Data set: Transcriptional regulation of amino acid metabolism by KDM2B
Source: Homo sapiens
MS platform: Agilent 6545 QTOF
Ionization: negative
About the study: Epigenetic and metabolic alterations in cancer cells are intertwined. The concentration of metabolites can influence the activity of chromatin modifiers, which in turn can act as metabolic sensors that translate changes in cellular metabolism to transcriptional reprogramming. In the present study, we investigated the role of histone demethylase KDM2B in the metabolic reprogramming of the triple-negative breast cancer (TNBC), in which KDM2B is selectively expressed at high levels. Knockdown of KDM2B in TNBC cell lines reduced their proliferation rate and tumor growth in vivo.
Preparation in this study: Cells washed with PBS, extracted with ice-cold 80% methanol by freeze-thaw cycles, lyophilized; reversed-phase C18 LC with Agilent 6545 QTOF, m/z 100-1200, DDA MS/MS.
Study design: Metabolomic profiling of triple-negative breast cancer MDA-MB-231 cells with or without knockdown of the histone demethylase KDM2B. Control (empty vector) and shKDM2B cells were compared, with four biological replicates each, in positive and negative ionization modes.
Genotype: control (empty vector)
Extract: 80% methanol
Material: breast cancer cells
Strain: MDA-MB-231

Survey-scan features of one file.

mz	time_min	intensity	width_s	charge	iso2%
125.000	1.71	2.7e5	5	-	-
189.020	1.71	2.5e5	22	-	-
159.046	1.71	2.2e5	3	-	-
720.059	1.71	2.1e5	3	-	-
161.025	1.71	1.9e5	3	-	-
114.023	1.71	1.6e5	3	-	-
344.032	1.71	1.5e5	3	-	-
440.072	1.71	1.3e5	3	-	-
190.039	1.71	1.3e5	7	-	-
584.045	1.71	1.2e5	5	-	-
286.054	1.71	1.2e5	3	-	-
126.997	1.71	7.8e4	6	-	-
285.063	1.71	6.1e4	2	-	-
164.038	1.71	5.8e4	4	-	-
857.037	1.71	5.6e4	3	-	-
160.029	1.71	4.4e4	4	-	-
366.031	1.72	2.8e5	4	-	-
269.025	1.72	2.5e5	3	-	-
410.124	1.72	1.6e5	5	-	-
476.096	1.72	1.5e5	3	-	-
388.014	1.72	1.3e5	3	-	-
313.051	1.72	1.1e5	3	-	-
576.031	1.72	8.6e4	6	-	-
448.018	1.72	8.4e4	3	-	-
231.999	1.72	7.9e4	4	-	-
253.059	1.72	5.8e4	4	-	-
546.149	1.72	4.7e4	3	-	-
244.050	1.73	2.5e5	3	-	-
204.988	1.73	2.3e5	3	-	-
503.959	1.73	7.0e4	11	-	-
162.956	1.73	6.5e4	3	-	-
504.943	1.73	4.4e4	16	-	-
595.957	1.73	3.9e4	9	-	-
256.094	1.74	2.3e5	3	1	-
231.031	1.74	1.6e5	3	-	-
224.999	1.74	1.4e5	4	-	-
413.081	1.74	9.4e4	4	-	-
214.970	1.74	8.1e4	5	-	-
345.016	1.74	7.7e4	4	-	-
585.929	1.74	6.3e4	10	-	-
564.049	1.74	4.4e4	3	-	-
547.957	1.74	3.8e4	19	-	-
289.037	1.76	3.0e5	4	-	-
520.086	1.76	3.0e5	4	1	-
408.011	1.76	1.8e5	4	-	-
498.104	1.76	1.7e5	4	1	-
338.989	1.76	1.4e5	25	-	-
542.067	1.76	1.2e5	4	-	-
204.051	1.76	1.0e5	4	-	-
361.039	1.76	1.0e5	3	-	-
325.015	1.76	6.8e4	4	-	-
381.030	1.76	6.0e4	3	-	-
625.947	1.76	5.5e4	11	-	-
854.129	1.76	5.2e4	3	-	-
198.917	1.76	5.1e4	8	-	-
308.934	1.76	4.6e4	4	-	-
884.068	1.76	4.5e4	4	-	-
330.916	1.76	3.5e4	4	-	-
403.195	1.76	3.5e4	4	-	-
427.010	1.77	3.3e5	4	1	-
359.047	1.77	1.3e5	3	-	-
719.999	1.77	1.1e5	3	-	-
291.053	1.77	9.3e4	5	-	-
332.961	1.77	9.1e4	6	-	-
368.963	1.77	9.0e4	4	-	-
85.028	1.77	8.2e4	5	-	-
448.993	1.77	7.8e4	4	-	-
328.919	1.77	6.5e4	4	-	-
503.006	1.77	4.8e4	4	-	-
264.952	1.77	4.8e4	6	-	-
274.037	1.77	4.7e4	5	-	-
286.934	1.77	4.6e4	5	-	-
390.945	1.77	4.2e4	4	-	-
380.113	1.77	4.2e4	4	-	-
741.981	1.77	4.2e4	5	-	-
421.003	1.77	4.2e4	3	-	-
275.022	1.78	1.6e5	4	-	-
261.023	1.78	1.2e5	5	-	-
293.032	1.78	1.2e5	4	-	-
113.987	1.78	1.2e5	9	-	-
203.048	1.78	1.0e5	4	-	-
263.022	1.78	6.5e4	4	-	-
306.937	1.78	6.2e4	5	-	-
603.965	1.78	6.1e4	10	-	-
166.013	1.78	4.9e4	15	-	-
289.936	1.78	4.2e4	4	-	-
290.945	1.78	4.1e4	4	-	-
275.998	1.78	3.9e4	4	-	-
216.019	1.79	2.4e5	6	-	-
364.082	1.79	1.9e5	4	1	-
342.076	1.79	1.8e5	5	1	-
604.905	1.79	5.3e4	8	-	-
348.976	1.79	5.3e4	4	-	-
238.931	1.79	3.8e4	8	-	-
232.944	1.79	3.6e4	7	-	-
305.030	1.79	3.5e4	4	-	-
292.036	1.79	3.5e4	4	-	-
164.956	1.80	2.5e5	11	-	-
180.972	1.80	1.3e5	8	-	-
228.064	1.80	6.0e4	11	-	-
549.952	1.80	4.8e4	10	-	-
142.995	1.81	3.2e5	11	-	-
507.140	1.81	2.2e5	4	1	-
243.062	1.81	2.0e5	5	-	-
434.135	1.81	1.7e5	4	1	-
88.003	1.81	5.6e4	34	-	-
170.943	1.81	4.6e4	7	-	-
605.913	1.81	3.7e4	10	-	-
302.099	1.83	3.1e5	4	-	-
289.067	1.83	2.2e5	4	-	-
162.838	1.83	1.0e5	11	-	-
295.070	1.83	9.2e4	6	-	-
660.156	1.83	5.7e4	4	-	-
682.140	1.83	4.4e4	4	-	-
204.042	1.84	1.7e5	4	-	-
150.055	1.84	1.1e5	3	-	-
160.841	1.84	9.6e4	11	-	-
755.076	1.84	8.6e4	9	1	-
213.888	1.84	6.9e4	5	-	-
231.098	1.84	5.5e4	4	-	-
433.103	1.84	5.3e4	6	-	-
142.050	1.84	3.7e4	11	-	-
526.089	1.85	2.8e5	4	1	30
548.069	1.85	1.1e5	4	1	39
235.925	1.85	6.2e4	9	-	-
215.886	1.85	4.9e4	5	-	-
646.074	1.85	3.5e4	4	-	-
500.119	1.86	2.4e5	6	1	-
566.107	1.86	2.1e5	5	1	-
558.098	1.86	9.0e4	4	-	-
504.107	1.86	8.6e4	6	-	-
588.090	1.86	8.4e4	3	1	-
937.267	1.86	5.8e4	4	1	-
203.034	1.86	5.2e4	5	-	-
154.061	1.86	4.8e4	3	-	-
975.126	1.86	3.5e4	6	-	-
310.096	1.87	1.6e5	5	-	-
358.075	1.87	1.2e5	3	1	-
348.046	1.87	8.8e4	5	-	-
378.098	1.88	1.6e5	5	-	-
466.052	1.88	1.5e5	10	1	-
288.120	1.88	1.0e5	5	-	-
131.034	1.88	8.0e4	28	-	-
438.119	1.88	3.6e4	7	-	-
240.048	1.90	1.2e5	8	-	-
200.056	1.90	1.0e5	6	-	-
460.044	1.90	9.9e4	8	-	-
542.047	1.90	9.6e4	8	-	-
264.010	1.90	9.5e4	8	-	-
388.065	1.90	8.1e4	6	-	-
891.226	1.90	6.9e4	3	-	-
221.121	1.90	4.4e4	127	-	-
326.065	1.90	4.4e4	5	-	-
421.103	1.90	3.5e4	4	-	-
147.029	1.91	1.9e5	6	-	-
441.112	1.91	1.3e5	4	-	-
201.967	1.91	5.9e4	7	-	-
286.882	1.91	4.7e4	7	-	-
176.036	1.92	2.2e5	19	-	-
595.096	1.92	1.6e5	5	1	-
204.051	1.92	1.4e5	3	-	-
347.047	1.92	1.4e5	6	-	-
619.155	1.92	1.1e5	4	-	-
399.018	1.92	9.9e4	4	-	-
419.131	1.92	9.1e4	3	-	-
845.182	1.92	8.5e4	7	-	-
190.001	1.92	8.4e4	12	-	-
234.059	1.92	6.3e4	7	-	-
291.877	1.92	5.1e4	5	-	-
687.942	1.92	5.1e4	5	-	-
617.074	1.92	3.8e4	6	-	-
554.123	1.93	2.5e5	4	1	-
126.019	1.93	2.4e5	4	-	-
231.030	1.93	2.2e5	4	-	-
440.040	1.93	1.7e5	3	-	-
100.007	1.93	1.2e5	16	-	-
657.014	1.93	1.2e5	5	-	-
357.003	1.93	1.0e5	4	-	-
82.028	1.93	6.6e4	4	-	-
407.124	1.93	6.5e4	3	-	-
218.066	1.93	6.2e4	4	-	-
193.015	1.93	6.1e4	10	-	-
206.047	1.93	5.0e4	15	-	-
102.018	1.93	4.7e4	18	-	-
476.007	1.93	4.7e4	8	-	-
112.039	1.93	4.2e4	17	-	-
82.953	1.93	4.2e4	4	-	-
308.099	1.93	3.7e4	3	-	-
342.044	1.93	3.6e4	5	-	-
242.028	1.94	1.8e5	6	-	-
337.019	1.94	1.1e5	6	-	-
581.109	1.94	8.9e4	3	-	-
341.030	1.94	8.7e4	4	-	-
163.004	1.94	7.6e4	14	-	-
435.119	1.94	7.4e4	4	-	-
227.960	1.94	7.0e4	7	-	-
457.101	1.94	6.5e4	4	-	-
439.032	1.94	5.2e4	3	-	-
220.046	1.94	4.6e4	5	-	-
427.025	1.94	4.4e4	13	-	-
